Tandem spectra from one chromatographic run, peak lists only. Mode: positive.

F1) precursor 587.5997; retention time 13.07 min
```text
171.053 | 6
179.099 | 6
193.134 | 7
209.087 | 6
221.158 | 5
253.130 | 6
263.076 | 6
286.107 | 7
307.989 | 6
326.981 | 6
365.198 | 6
375.334 | 6
476.027 | 6
485.356 | 6
584.317 | 6
585.329 | 8
585.452 | 6
587.606 | 100
```

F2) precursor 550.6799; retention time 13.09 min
```text
142.964 | 5
156.088 | 9
195.123 | 6
201.083 | 6
248.008 | 13
262.038 | 7
273.093 | 6
279.953 | 5
290.210 | 6
298.210 | 5
339.167 | 5
365.265 | 8
401.023 | 5
419.233 | 5
506.312 | 7
512.480 | 5
547.446 | 6
550.679 | 100
```

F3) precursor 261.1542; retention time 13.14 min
```text
107.072 | 7
118.080 | 6
141.105 | 5
152.088 | 6
159.019 | 10
161.107 | 5
189.170 | 5
204.151 | 7
216.098 | 4
219.142 | 5
230.055 | 5
230.078 | 4
261.155 | 100
```

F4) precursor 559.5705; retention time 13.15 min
```text
131.026 | 2
133.097 | 2
152.884 | 3
163.097 | 2
179.122 | 2
183.117 | 2
248.010 | 4
290.995 | 2
303.042 | 3
319.021 | 2
340.189 | 2
385.056 | 2
393.299 | 2
441.378 | 2
454.224 | 4
557.058 | 3
557.559 | 4
559.568 | 100
```

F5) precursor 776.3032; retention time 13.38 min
```text
167.076 | 18
223.086 | 38
248.011 | 21
285.035 | 19
299.089 | 40
300.091 | 11
301.095 | 12
355.103 | 100
356.101 | 25
357.106 | 12
359.059 | 22
360.062 | 12
361.067 | 11
371.136 | 35
372.138 | 14
429.139 | 16
430.134 | 11
445.162 | 12
```

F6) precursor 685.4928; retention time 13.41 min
```text
155.084 | 3
226.035 | 2
248.011 | 3
262.974 | 2
263.988 | 3
285.047 | 4
285.299 | 2
293.110 | 2
311.219 | 2
330.330 | 2
440.231 | 2
525.242 | 2
609.446 | 2
665.531 | 3
682.336 | 4
683.346 | 3
683.408 | 2
685.497 | 100
```

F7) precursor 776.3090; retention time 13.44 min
```text
167.071 | 9
223.083 | 33
225.063 | 13
281.079 | 8
285.038 | 21
299.089 | 45
300.090 | 12
341.050 | 9
355.103 | 100
356.103 | 28
357.103 | 16
359.061 | 38
360.061 | 11
361.057 | 8
371.138 | 19
373.119 | 9
429.128 | 15
445.160 | 9
```

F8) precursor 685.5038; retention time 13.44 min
```text
118.060 | 1
157.097 | 1
226.030 | 3
248.011 | 4
285.035 | 1
325.112 | 1
405.298 | 1
470.201 | 1
495.307 | 2
496.301 | 2
496.346 | 2
497.311 | 2
552.389 | 2
553.381 | 1
609.450 | 3
665.526 | 1
683.358 | 1
685.499 | 100
```

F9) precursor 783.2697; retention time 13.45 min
```text
124.100 | 10
224.087 | 11
226.082 | 11
248.009 | 9
287.034 | 9
299.087 | 8
300.087 | 18
301.083 | 11
355.099 | 11
356.104 | 16
357.110 | 19
358.111 | 10
359.106 | 15
360.050 | 10
373.132 | 11
374.123 | 8
781.259 | 100
783.259 | 66
```

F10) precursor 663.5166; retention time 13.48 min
```text
136.082 | 6
233.206 | 7
248.015 | 10
439.242 | 22
440.251 | 7
441.235 | 8
495.314 | 100
496.312 | 31
497.323 | 8
551.328 | 7
551.377 | 45
552.390 | 22
553.396 | 7
605.370 | 9
607.453 | 28
608.449 | 17
660.582 | 8
663.513 | 26
```

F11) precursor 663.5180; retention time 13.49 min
```text
136.073 | 8
226.033 | 6
248.019 | 17
249.021 | 7
383.175 | 6
439.243 | 41
440.257 | 8
495.312 | 100
496.322 | 53
497.316 | 9
551.375 | 41
552.378 | 13
553.378 | 5
607.448 | 35
608.447 | 22
609.448 | 6
661.563 | 6
663.511 | 10
```

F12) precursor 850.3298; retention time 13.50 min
```text
167.071 | 19
223.083 | 41
225.068 | 11
248.015 | 12
267.023 | 17
281.083 | 29
297.108 | 16
298.109 | 13
299.089 | 61
300.094 | 27
355.102 | 100
356.105 | 49
357.098 | 25
359.061 | 61
371.138 | 42
372.137 | 13
373.113 | 11
429.133 | 28
```

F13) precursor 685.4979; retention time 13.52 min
```text
123.051 | 1
226.027 | 1
237.131 | 1
248.011 | 1
495.313 | 1
496.311 | 1
497.318 | 1
498.320 | 1
552.374 | 1
553.391 | 2
554.381 | 1
592.341 | 1
609.441 | 1
609.483 | 1
665.527 | 1
685.497 | 100
```

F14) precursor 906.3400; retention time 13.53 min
```text
149.055 | 14
221.106 | 16
225.062 | 33
239.114 | 39
240.116 | 13
248.012 | 18
281.073 | 15
299.088 | 54
300.088 | 14
355.104 | 100
356.102 | 19
357.120 | 13
359.064 | 59
360.063 | 22
373.107 | 16
429.129 | 46
430.132 | 36
431.123 | 20
```

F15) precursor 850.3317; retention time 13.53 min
```text
190.150 | 9
223.080 | 13
248.012 | 34
281.079 | 9
285.036 | 17
299.095 | 28
343.049 | 8
355.106 | 100
356.106 | 29
357.087 | 13
359.061 | 40
360.062 | 15
371.133 | 22
373.127 | 18
429.139 | 22
431.127 | 13
445.170 | 8
447.159 | 9
```

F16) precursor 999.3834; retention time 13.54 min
```text
223.085 | 14
285.036 | 24
299.091 | 43
300.087 | 21
341.051 | 15
355.103 | 100
356.100 | 46
357.106 | 15
359.059 | 29
360.064 | 16
361.060 | 13
371.136 | 66
372.138 | 22
373.136 | 17
429.134 | 31
430.134 | 24
445.168 | 17
446.159 | 13
```

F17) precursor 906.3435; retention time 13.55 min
```text
149.057 | 22
167.074 | 49
225.062 | 26
239.113 | 63
240.127 | 14
248.007 | 15
285.032 | 18
295.125 | 18
299.088 | 83
355.099 | 100
356.108 | 24
357.104 | 15
359.059 | 43
360.066 | 17
415.074 | 30
429.132 | 85
430.127 | 44
431.125 | 17
```

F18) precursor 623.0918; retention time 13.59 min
```text
101.080 | 10
161.067 | 7
208.020 | 7
245.955 | 8
248.945 | 8
289.972 | 11
353.982 | 13
372.003 | 7
394.000 | 14
414.029 | 7
456.026 | 10
458.024 | 10
476.068 | 7
478.022 | 22
520.059 | 7
540.053 | 97
558.064 | 39
623.086 | 100
```

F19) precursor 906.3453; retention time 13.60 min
```text
149.057 | 26
167.070 | 27
225.064 | 43
239.117 | 84
240.115 | 18
285.036 | 25
299.090 | 66
300.090 | 23
355.101 | 100
356.104 | 27
357.101 | 21
359.063 | 73
360.061 | 19
361.062 | 21
415.074 | 19
429.127 | 90
430.129 | 39
431.130 | 26
```

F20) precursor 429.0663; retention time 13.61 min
```text
120.092 | 5
161.020 | 7
170.068 | 5
182.036 | 24
199.072 | 6
204.025 | 6
212.174 | 7
222.030 | 61
223.032 | 10
226.028 | 33
248.014 | 100
265.064 | 6
298.192 | 7
372.208 | 6
383.307 | 7
387.237 | 8
427.348 | 6
427.382 | 13
```

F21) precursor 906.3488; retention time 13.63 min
```text
167.071 | 46
221.106 | 20
225.062 | 45
239.117 | 90
240.118 | 20
285.037 | 19
299.090 | 79
300.090 | 20
341.050 | 14
355.104 | 100
356.103 | 41
357.098 | 16
359.060 | 62
360.059 | 26
361.063 | 16
415.072 | 18
429.131 | 94
430.127 | 38
```

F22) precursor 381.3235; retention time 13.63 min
```text
126.106 | 19
180.112 | 10
199.020 | 6
206.105 | 7
225.171 | 12
234.143 | 13
235.132 | 16
263.038 | 7
263.164 | 7
264.208 | 9
279.197 | 12
291.196 | 46
292.204 | 10
309.200 | 8
336.258 | 66
337.260 | 9
379.310 | 11
381.322 | 100
```

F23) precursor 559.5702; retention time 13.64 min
```text
123.092 | 6
159.019 | 5
182.035 | 7
197.004 | 4
204.046 | 4
226.028 | 14
227.026 | 7
245.100 | 7
248.016 | 13
249.011 | 5
310.176 | 5
394.098 | 5
443.270 | 5
485.275 | 5
522.083 | 5
536.890 | 5
557.501 | 7
559.568 | 100
```

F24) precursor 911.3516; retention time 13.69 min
```text
149.058 | 21
167.069 | 39
168.072 | 25
225.065 | 37
239.117 | 100
240.118 | 34
241.116 | 29
299.086 | 81
300.091 | 32
355.103 | 95
356.106 | 53
357.101 | 38
359.061 | 69
360.062 | 33
361.062 | 26
429.126 | 52
430.126 | 39
431.127 | 28
```

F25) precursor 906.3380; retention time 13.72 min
```text
167.070 | 22
221.104 | 16
225.062 | 33
239.117 | 65
281.076 | 13
299.089 | 56
300.089 | 16
341.047 | 15
355.101 | 100
356.102 | 39
357.100 | 21
359.061 | 62
360.063 | 18
373.113 | 12
415.076 | 15
429.128 | 89
430.128 | 35
431.123 | 24
```

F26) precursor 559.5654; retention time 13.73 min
```text
201.152 | 6
204.016 | 5
222.032 | 16
226.030 | 10
237.132 | 6
238.002 | 6
242.002 | 8
248.012 | 23
281.084 | 5
285.149 | 5
288.011 | 6
295.351 | 6
301.151 | 5
345.999 | 6
376.083 | 5
383.243 | 5
557.493 | 9
559.567 | 100
```

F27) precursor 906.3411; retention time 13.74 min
```text
167.070 | 25
221.105 | 14
225.064 | 32
239.117 | 66
240.118 | 14
285.034 | 14
299.090 | 62
300.087 | 14
341.047 | 11
355.103 | 100
356.104 | 38
357.100 | 14
359.061 | 58
360.061 | 16
415.071 | 11
429.128 | 82
430.129 | 32
431.126 | 17
```

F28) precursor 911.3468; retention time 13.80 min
```text
167.071 | 36
239.116 | 78
240.117 | 45
299.088 | 89
300.090 | 27
301.087 | 34
355.102 | 100
356.103 | 43
357.099 | 54
358.103 | 29
359.061 | 65
360.057 | 32
361.063 | 29
362.063 | 23
429.128 | 60
430.127 | 37
431.129 | 65
432.125 | 25
```

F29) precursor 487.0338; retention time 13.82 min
```text
107.090 | 6
182.031 | 14
183.037 | 5
191.144 | 5
204.013 | 13
209.037 | 5
222.032 | 31
226.027 | 11
231.154 | 5
248.014 | 100
248.944 | 5
249.022 | 7
370.196 | 5
378.133 | 5
427.900 | 4
440.272 | 5
444.397 | 7
485.447 | 6
```

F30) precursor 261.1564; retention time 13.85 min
```text
109.085 | 6
117.082 | 8
139.119 | 6
147.097 | 5
153.106 | 6
155.081 | 6
176.155 | 8
179.127 | 5
184.116 | 5
189.107 | 11
202.136 | 6
205.151 | 6
206.141 | 5
210.121 | 8
215.095 | 5
238.017 | 5
244.139 | 8
261.154 | 100
```

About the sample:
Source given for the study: Colostethus panamansis
MS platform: maXis
Medium: R2A broth
Extract: ethyl acetate
Setting: ventral skin
Study: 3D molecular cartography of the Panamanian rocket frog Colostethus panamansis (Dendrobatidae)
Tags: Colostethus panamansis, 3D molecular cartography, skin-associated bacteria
